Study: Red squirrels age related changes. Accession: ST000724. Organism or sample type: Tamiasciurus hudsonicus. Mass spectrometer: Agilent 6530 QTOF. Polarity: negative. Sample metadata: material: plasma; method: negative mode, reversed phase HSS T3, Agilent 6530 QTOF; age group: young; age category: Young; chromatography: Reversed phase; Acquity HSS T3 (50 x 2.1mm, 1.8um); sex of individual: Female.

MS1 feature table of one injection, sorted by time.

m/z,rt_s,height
345.228,977,4.4e3
401.214,977,1.3e3
409.223,977,1.1e3
207.054,978,1.1e3
134.891,981,1.7e3
559.288,981,1.5e3
527.276,982,2.0e3
429.204,982,1.2e3
775.680,983,2.5e3
358.155,983,1.7e3
233.862,983,1.1e3
651.338,984,2.5e3
229.145,984,1.2e3
146.937,985,1.3e3
667.335,986,1.2e3
161.045,989,1.3e3
455.229,990,3.8e3
246.074,990,1.1e3
187.134,993,6.1e3
209.834,994,1.7e3
248.960,994,1.4e3
259.816,994,1.2e3
651.340,995,5.1e3
275.168,995,2.7e3
233.860,995,1.1e3
373.095,995,2.1e3
514.285,996,5.5e3
134.864,996,1.9e3
247.083,996,1.5e3
427.196,997,4.3e3
515.288,997,2.1e3
496.273,998,1.1e3
267.849,999,1.2e3
201.889,1000,1.3e3
242.945,1000,1.9e3
144.924,1000,1.8e3
646.323,1003,2.7e3
211.133,1003,2.0e3
229.145,1004,4.0e3
365.232,1005,1.3e3
207.932,1005,1.2e3
399.232,1006,1.4e3
227.129,1006,1.1e3
231.159,1007,2.1e3
146.937,1008,1.1e3
405.213,1009,1.3e3
345.228,1010,2.4e3
247.133,1012,3.0e3
255.160,1013,3.6e3
146.940,1013,1.4e3
279.867,1013,1.3e3
257.176,1013,1.2e3
653.353,1015,1.7e3
514.284,1016,3.9e3
242.945,1019,1.7e3
210.076,1019,1.2e3
207.931,1020,1.3e3
512.268,1020,1.2e3
411.164,1020,1.4e3
231.160,1022,1.6e3
530.280,1023,6.8e3
329.176,1023,2.0e3
637.359,1024,2.4e3
407.277,1025,1.7e3
269.839,1026,1.9e3
239.128,1027,3.8e3
242.947,1027,1.6e3
635.343,1027,1.1e3
253.105,1028,1.2e3
145.929,1028,1.1e3
500.235,1028,2.3e3
201.149,1029,3.5e3
267.848,1029,1.2e3
717.360,1029,1.2e3
187.874,1029,1.1e3
146.941,1030,1.1e3
345.208,1031,1.8e3
180.973,1031,2.8e3
330.238,1033,1.3e3
496.274,1033,2.6e3
233.862,1033,1.4e3
331.243,1033,1.2e3
301.201,1034,2.6e3
215.164,1034,2.0e3
248.960,1035,1.4e3
246.074,1036,1.2e3
207.051,1036,1.1e3
582.270,1036,1.1e3
265.852,1037,1.6e3
134.891,1038,1.7e3
512.269,1038,6.1e3
279.866,1038,1.2e3
319.176,1038,1.2e3
651.338,1039,2.2e3
242.944,1040,1.8e3
235.925,1040,1.3e3
221.842,1041,1.2e3
213.149,1041,2.0e3
347.186,1041,2.0e3
255.080,1042,2.3e3
